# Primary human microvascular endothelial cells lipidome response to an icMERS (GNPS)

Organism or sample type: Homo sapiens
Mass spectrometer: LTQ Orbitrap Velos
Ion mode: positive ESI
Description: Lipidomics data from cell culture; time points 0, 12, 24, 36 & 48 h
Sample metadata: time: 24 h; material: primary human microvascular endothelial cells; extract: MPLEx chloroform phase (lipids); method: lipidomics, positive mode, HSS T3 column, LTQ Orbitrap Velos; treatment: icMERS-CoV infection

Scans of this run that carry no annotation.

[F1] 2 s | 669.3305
strong (>30%): 652.219 295.316
medium (5-30%): 340.001 277.243
weak (<5%): 650.166 624.583 618.451 153.004 606.436 582.976

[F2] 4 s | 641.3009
strong (>30%): 624.171 267.259
medium (5-30%): 339.956 622.610
weak (<5%): 249.195 295.058 625.052 453.098 523.116 467.929

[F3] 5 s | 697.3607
strong (>30%): 323.304 680.364 679.571
medium (5-30%): 305.312 340.009 677.445 322.089 316.819 653.901
weak (<5%): 678.731

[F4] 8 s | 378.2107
strong (>30%): 315.133 99.113 360.163 361.202 248.051 333.132 137.042 97.125 141.053 101.107

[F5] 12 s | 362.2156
strong (>30%): 345.193 344.341
medium (5-30%): 232.158 299.308 96.902 327.206 317.095 157.124 273.099 101.139

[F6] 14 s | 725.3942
strong (>30%): 351.367 708.604 707.889
medium (5-30%): 333.275 340.028 666.612 540.356 535.571 669.378 716.575

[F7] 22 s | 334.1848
strong (>30%): 289.101 316.256 271.137 101.115 113.090 99.092 317.219 302.359 149.089 253.205

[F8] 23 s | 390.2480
strong (>30%): 345.192 327.107 260.189
medium (5-30%): 306.173 330.208 309.137 372.123 373.180 169.138 187.126

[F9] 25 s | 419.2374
strong (>30%): 357.275 375.203 290.231 403.267
medium (5-30%): 402.447 339.257 169.166 171.036 122.968 97.134

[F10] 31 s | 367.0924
strong (>30%): 308.988 340.052
medium (5-30%): 349.143
weak (<5%): 307.089 331.307 305.176 350.349 293.202 310.077

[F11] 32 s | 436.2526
strong (>30%): 391.280 418.321 419.326
medium (5-30%): 400.971 373.260 306.061 250.092 231.103 393.059 157.079

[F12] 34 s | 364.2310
strong (>30%): 346.231 347.213 301.186 251.228 123.103 169.145 307.203
medium (5-30%): 101.112 113.093 319.234

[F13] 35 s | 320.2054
strong (>30%): 303.226 257.092 275.237
medium (5-30%): 285.164 123.160 185.113 262.131 113.095 261.084 97.124

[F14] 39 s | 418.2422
strong (>30%): 401.120 127.169 402.173 358.960 375.072 356.336 374.280 275.266
medium (5-30%): 384.225 298.943

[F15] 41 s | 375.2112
strong (>30%): 358.297 270.259 314.932 235.129 275.201 330.379 227.148
medium (5-30%): 340.401 255.097 293.352

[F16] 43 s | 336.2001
strong (>30%): 319.318 318.213 291.231 273.278 254.214 101.108 206.129
medium (5-30%): 276.947 249.121 301.322

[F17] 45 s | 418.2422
strong (>30%): 401.153 373.176 355.087 400.137
medium (5-30%): 123.106 358.425 383.298 341.171 295.076 167.199

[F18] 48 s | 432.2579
strong (>30%): 415.198 416.230 288.847 389.346 275.270 370.333 127.144 388.304 85.073 293.279

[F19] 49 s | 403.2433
strong (>30%): 385.185 386.200 358.207 340.355 123.099
medium (5-30%): 359.134 343.317 329.277 305.044 357.336

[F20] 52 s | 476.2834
strong (>30%): 459.980 459.025 347.199 357.370 432.223 403.270 417.137 303.062
medium (5-30%): 343.058 460.996

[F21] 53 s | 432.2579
strong (>30%): 415.215
medium (5-30%): 387.184 414.271 369.258 397.304 157.092 97.016 355.244 388.988 327.201

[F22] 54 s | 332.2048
strong (>30%): 315.225 287.168
medium (5-30%): 314.330 297.238 255.020 115.057 281.202 237.184 270.270 213.157

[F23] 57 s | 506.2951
strong (>30%): 489.315 443.164 488.493 461.241 471.437 392.227 376.239
medium (5-30%): 123.090 155.148 425.137

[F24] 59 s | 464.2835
strong (>30%): 447.268 401.301 334.381 419.193 123.121
medium (5-30%): 429.141 420.237 421.026 404.174 458.947

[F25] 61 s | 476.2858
strong (>30%): 459.361 346.230 458.691 413.250 441.243 431.291
medium (5-30%): 399.266 416.274 457.548 420.454

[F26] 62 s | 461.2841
strong (>30%): 289.244 444.163 416.663 303.078 443.090 99.103 425.332 401.079
medium (5-30%): 363.135 452.920

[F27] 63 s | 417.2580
strong (>30%): 399.133 400.271 329.119 359.160 361.167 373.009 355.049
medium (5-30%): 380.998 257.290 372.314

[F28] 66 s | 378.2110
strong (>30%): 361.212 360.184 115.105 315.187 113.148 99.050 248.127
medium (5-30%): 123.133 157.138 84.876

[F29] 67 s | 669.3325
strong (>30%): 652.452
medium (5-30%): 339.990 651.504 650.415 484.543 479.236 454.347 569.183
weak (<5%): 661.405 368.808

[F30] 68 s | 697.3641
strong (>30%): 680.212 323.353
medium (5-30%): 305.351 678.981 567.699 339.960 576.024 599.382 637.543 537.052

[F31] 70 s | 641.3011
strong (>30%): 624.266
medium (5-30%): 267.288 622.192 511.391 498.983 339.898 456.479 627.988 596.062 526.209

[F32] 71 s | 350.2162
strong (>30%): 332.321 333.283
medium (5-30%): 306.195 276.264 315.204 278.300 99.082 123.075 252.317 291.931

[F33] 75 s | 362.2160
strong (>30%): 345.199 327.219 113.113
medium (5-30%): 99.064 344.286 157.030 123.106 299.330 317.280 313.377

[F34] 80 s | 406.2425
strong (>30%): 389.204 276.269 343.293 361.277
medium (5-30%): 388.303 157.073 187.204 360.394 275.038 97.097

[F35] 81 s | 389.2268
strong (>30%): 372.198 371.189 344.338 345.224 333.085
medium (5-30%): 331.237 197.016 203.238 329.148 357.303

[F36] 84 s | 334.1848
strong (>30%): 317.209 316.299 289.264 171.176
medium (5-30%): 299.214 99.116 169.147 113.105 204.185 157.185

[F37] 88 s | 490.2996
strong (>30%): 473.373
medium (5-30%): 474.277 283.317 371.185 450.189 456.259 447.143 482.079 361.198 429.057

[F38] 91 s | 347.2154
strong (>30%): 331.200 313.138 304.117 303.246 111.093 274.194
medium (5-30%): 285.120 209.062 330.163 183.057

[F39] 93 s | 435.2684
strong (>30%): 391.378 419.083 401.242 418.265
medium (5-30%): 373.239 390.390 420.335 354.678 109.137 283.263

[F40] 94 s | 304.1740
strong (>30%): 287.117 286.263
medium (5-30%): 137.134 259.191 97.098 241.275 101.115 169.176 213.138 262.118

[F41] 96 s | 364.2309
strong (>30%): 347.176 346.237 319.046 251.193 304.862 301.159
medium (5-30%): 241.257 277.236 232.207 101.134

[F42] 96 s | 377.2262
strong (>30%): 228.124 301.159 345.248 312.093 280.872 173.905

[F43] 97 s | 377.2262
strong (>30%): 360.192 359.185 317.037
medium (5-30%): 341.293 349.359 345.322 314.100 109.124 335.291 166.180

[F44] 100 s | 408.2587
strong (>30%): 390.316 391.340 99.092 345.236
medium (5-30%): 123.155 113.094 348.308 157.042 321.343 211.191

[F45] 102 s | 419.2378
strong (>30%): 401.170 402.126 374.126 375.133 127.092 275.083
medium (5-30%): 321.886 358.915 299.223 328.097

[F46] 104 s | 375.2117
strong (>30%): 358.222 357.200 312.324 330.157 334.722 292.957 270.030
medium (5-30%): 352.705 255.096 331.089

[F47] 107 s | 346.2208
strong (>30%): 329.251 301.168
medium (5-30%): 283.145 328.119 295.251 269.038 141.176 216.206 289.089 304.372

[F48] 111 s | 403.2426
strong (>30%): 384.819 386.284 358.285 255.122 269.160 340.227 357.390 342.758 283.125 387.066

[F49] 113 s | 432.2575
strong (>30%): 415.269 416.261 388.334 320.992 289.246
medium (5-30%): 397.245 141.136 307.193 323.121 275.134

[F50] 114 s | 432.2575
strong (>30%): 415.277
medium (5-30%): 387.150 414.204 369.304 397.258 321.069 302.304 179.126 111.061 329.255

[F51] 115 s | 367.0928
strong (>30%): 308.955 340.052 349.223
medium (5-30%): 307.182 350.288 279.136 219.258
weak (<5%): 237.093 277.054 309.894

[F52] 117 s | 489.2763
strong (>30%): 472.203 433.281 471.103 444.777
medium (5-30%): 429.094 399.741 462.097 469.015 289.093 425.431

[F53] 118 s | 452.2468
strong (>30%): 434.390 435.310
medium (5-30%): 392.254 406.395 97.129 365.187 377.202 394.970 354.133 283.197

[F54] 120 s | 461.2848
strong (>30%): 443.220 444.295 141.160 416.339 288.850 303.064 398.239 331.265 414.978 426.216

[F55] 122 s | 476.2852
strong (>30%): 459.299 460.407 416.766 441.263
medium (5-30%): 195.030 419.244 442.436 347.326 358.176 400.781

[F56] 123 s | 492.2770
strong (>30%): 475.352 448.396 476.381 458.238
medium (5-30%): 363.179 433.352 419.271 457.133 395.898 349.148

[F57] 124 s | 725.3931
strong (>30%): 708.573 340.076 707.794 667.137 608.629 481.381 665.205 253.083
medium (5-30%): 639.615 666.251

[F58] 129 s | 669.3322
strong (>30%): 652.257 295.364 651.128 340.014
medium (5-30%): 593.259 650.353 423.157 557.039 609.098 549.175

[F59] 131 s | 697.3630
strong (>30%): 680.306 323.349 340.079
medium (5-30%): 679.335 512.473 653.002 661.155 662.393 635.123 609.248

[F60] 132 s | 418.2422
strong (>30%): 401.262 355.318 373.237 400.219 383.040
medium (5-30%): 337.316 109.113 169.163 358.276 225.270

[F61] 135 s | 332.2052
strong (>30%): 315.167 287.174
medium (5-30%): 269.322 314.022 169.055 297.186 213.167 185.192 155.189 274.081

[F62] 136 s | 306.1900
strong (>30%): 289.103
medium (5-30%): 271.316 282.118 113.037 143.088 185.126 243.161 201.150 171.181 211.220

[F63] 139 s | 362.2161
strong (>30%): 345.254 317.288 299.204
medium (5-30%): 157.088 99.041 113.123 232.219 115.075 347.277 123.135

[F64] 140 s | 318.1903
strong (>30%): 301.226 157.118
medium (5-30%): 273.248 300.245 99.088 113.065 97.093 283.173 101.045 255.249

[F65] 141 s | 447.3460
strong (>30%): 289.062 141.130 307.230
medium (5-30%): 431.056 430.125 99.118 429.139 148.933 403.237
weak (<5%): 402.242

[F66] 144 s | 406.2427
strong (>30%): 389.305 388.476 276.236 343.200 361.302
medium (5-30%): 380.895 378.352 109.090 371.203 123.111

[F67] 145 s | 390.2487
strong (>30%): 373.243 345.189 327.241
medium (5-30%): 372.209 355.229 330.260 260.129 306.238 346.019 99.137

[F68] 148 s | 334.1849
strong (>30%): 316.354 101.136 113.009 97.110 289.126 155.137 171.195 317.182 111.138 99.071

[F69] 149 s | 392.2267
strong (>30%): 374.267 113.135 375.286 149.100 357.287 97.102 150.046 280.200
medium (5-30%): 157.146 329.256

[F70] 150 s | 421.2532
strong (>30%): 376.420 403.291
medium (5-30%): 323.052 358.282 404.228 277.293 386.284 294.089 137.097 336.075

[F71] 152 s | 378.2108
strong (>30%): 361.293
medium (5-30%): 319.184 363.105 316.168 321.166 334.981 277.184 113.094 153.010 151.102

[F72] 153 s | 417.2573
strong (>30%): 399.299 319.057 400.300 372.318 382.279
medium (5-30%): 320.069 361.235 297.216 358.699 335.019

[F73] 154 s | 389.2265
strong (>30%): 371.204 372.276 344.207 347.403 268.916
medium (5-30%): 328.966 290.996 361.186 292.157 326.395

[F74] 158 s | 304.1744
strong (>30%): 287.166 286.216
medium (5-30%): 259.267 241.258 269.151 157.181 115.137 113.071 139.153 185.076

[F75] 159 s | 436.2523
strong (>30%): 427.947 427.259 418.126 419.195 391.247
medium (5-30%): 376.120 392.295 99.045 401.172 383.125

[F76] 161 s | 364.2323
strong (>30%): 262.158 322.184 355.811 346.247 347.277
medium (5-30%): 304.249 320.267 301.344 115.079 99.099

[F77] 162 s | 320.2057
strong (>30%): 303.093 302.098
medium (5-30%): 285.244 257.108 275.126 288.245 99.035 274.246 236.210 241.220

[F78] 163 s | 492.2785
strong (>30%): 474.408 475.359 483.755
medium (5-30%): 457.309 447.353 484.425 456.520 390.354 429.256 432.328

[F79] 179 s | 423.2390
strong (>30%): 405.287 414.730
medium (5-30%): 406.288 367.271 387.288 377.211 311.041 321.181 395.176 199.106

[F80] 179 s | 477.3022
strong (>30%): 365.177 364.174 421.240
medium (5-30%): 308.112 133.085 363.169 309.115 477.301 420.239
weak (<5%): 177.110

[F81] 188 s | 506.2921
strong (>30%): 489.125 497.793 471.319
medium (5-30%): 157.026 488.159 376.248 123.055 439.286 455.225 431.042

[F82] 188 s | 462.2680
strong (>30%): 445.202 453.884
medium (5-30%): 427.266 444.198 395.293 332.279 157.101 113.043 123.085 99.123

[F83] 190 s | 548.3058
strong (>30%): 531.315 513.320
medium (5-30%): 503.328 530.439 375.167 539.594 418.260 473.247 156.948 123.150

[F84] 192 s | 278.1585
strong (>30%): 242.987 260.242 261.191 215.103 143.054 204.157
medium (5-30%): 125.080 187.174 218.232 201.089

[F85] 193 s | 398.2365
strong (>30%): 380.211 363.181 381.219 353.279
medium (5-30%): 329.079 362.412 295.196 160.086 390.296 101.068

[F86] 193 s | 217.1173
strong (>30%): 217.121 138.091 98.059 172.096
medium (5-30%): 111.067 123.080 175.111 147.080 154.123 96.080

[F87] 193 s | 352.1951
strong (>30%): 334.186 113.116
medium (5-30%): 289.139 97.066 335.188 99.045 101.117 123.026 255.150 222.201

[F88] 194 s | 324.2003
strong (>30%): 306.223 289.219
medium (5-30%): 307.140 316.248 279.205 296.300 292.293 288.159 278.257 305.231

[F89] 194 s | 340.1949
strong (>30%): 322.250 266.276
medium (5-30%): 308.307 323.217 248.289 304.249 295.190 177.128 122.069 95.097

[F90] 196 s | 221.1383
strong (>30%): 203.195
medium (5-30%): 175.149 163.140 161.128 179.147 193.154 133.085 165.134 109.105 177.136

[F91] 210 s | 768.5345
strong (>30%): 751.571
medium (5-30%): 393.327 376.258 750.782
weak (<5%): 392.469 749.633 752.338 723.486 757.696 762.025

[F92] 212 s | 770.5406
strong (>30%): 753.525
medium (5-30%): 394.275 752.583 735.633 741.284 377.392 376.289 393.372 717.456 724.550

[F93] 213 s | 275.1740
strong (>30%): 219.148 258.160 257.130
medium (5-30%): 240.165 233.211 215.199 247.293 229.264 239.258 217.096

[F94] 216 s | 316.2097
strong (>30%): 216.122 316.213 102.075 299.168
medium (5-30%): 298.229 281.161 184.222 123.117 176.197 260.138

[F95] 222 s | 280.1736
strong (>30%): 149.023 150.026
medium (5-30%): 149.059 137.096 150.061 95.085 101.014 262.185 239.811 274.697

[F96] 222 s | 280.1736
strong (>30%): 145.046 206.107 263.121 89.063 262.211
medium (5-30%): 207.057 151.029 205.130 150.013 149.001

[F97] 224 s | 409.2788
strong (>30%): 392.237 391.291
medium (5-30%): 293.184 309.227 292.220 333.377 373.434 171.173 349.267 361.215

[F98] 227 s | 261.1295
strong (>30%): 261.132 243.161
medium (5-30%): 215.154 203.151 233.133 187.190 205.159 219.211 201.082
weak (<5%): 231.180

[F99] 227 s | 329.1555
strong (>30%): 255.085 197.085 183.100
medium (5-30%): 137.107 269.210 181.089 195.125 123.033 311.218 252.978

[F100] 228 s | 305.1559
strong (>30%): 305.153
weak (<5%): 247.130 149.059 273.111 123.042 287.162 261.156

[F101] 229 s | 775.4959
strong (>30%): 399.243 398.240 400.246

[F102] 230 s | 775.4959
strong (>30%): 399.253 398.343 400.190

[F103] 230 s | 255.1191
strong (>30%): 181.087 123.053 137.016 237.182
medium (5-30%): 195.087 197.179 187.017 138.108 209.189 219.226

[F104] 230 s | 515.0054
strong (>30%): 186.995 268.998 104.992

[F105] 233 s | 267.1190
strong (>30%): 249.199 209.105 193.013 197.199 179.078 207.152
medium (5-30%): 153.078 235.193 185.131 221.261

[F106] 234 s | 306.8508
strong (>30%): 164.920 306.851

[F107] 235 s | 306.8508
strong (>30%): 289.184 247.161 249.148
medium (5-30%): 251.129 233.144 219.122 193.057 288.199 275.173 261.220

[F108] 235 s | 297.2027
strong (>30%): 227.077
medium (5-30%): 279.204 195.113 196.102 179.104 181.081 265.198
weak (<5%): 237.202 165.174 223.209

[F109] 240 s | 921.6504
strong (>30%): 876.029 904.764 751.576 890.225 862.484 837.383 648.558 886.802 417.437 798.186

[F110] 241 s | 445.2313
strong (>30%): 195.099 253.140 371.204 313.161 181.083 385.255 239.126 313.198 183.063 128.953

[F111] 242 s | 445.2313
strong (>30%): 429.211 371.259 313.189 253.175 427.299 195.090 385.338 437.136
medium (5-30%): 333.090 255.247

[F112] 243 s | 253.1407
strong (>30%): 235.162
medium (5-30%): 195.119 123.081 217.131 193.113 183.093 207.188 221.149 179.096 236.168

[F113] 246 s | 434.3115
strong (>30%): 376.209 416.281
medium (5-30%): 389.251 417.274 323.019 321.938 320.946 426.056 388.270 377.047

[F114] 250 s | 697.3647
strong (>30%): 323.283 680.347
medium (5-30%): 340.038 679.426 305.276
weak (<5%): 666.835 653.923

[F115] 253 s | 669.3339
strong (>30%): 652.285 340.071
medium (5-30%): 277.315 650.800
weak (<5%): 294.692

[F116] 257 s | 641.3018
strong (>30%): 340.005 570.244 109.101 450.990 362.177 125.875 599.381 590.555 309.119 367.795

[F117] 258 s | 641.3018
strong (>30%): 624.332 633.074 267.246
medium (5-30%): 339.974 622.971
weak (<5%): 611.522 625.204 575.391 621.461 249.289

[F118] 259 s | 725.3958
strong (>30%): 708.469 351.350
medium (5-30%): 333.346 340.079 707.669 716.731 690.394
weak (<5%): 706.463 665.423 680.396
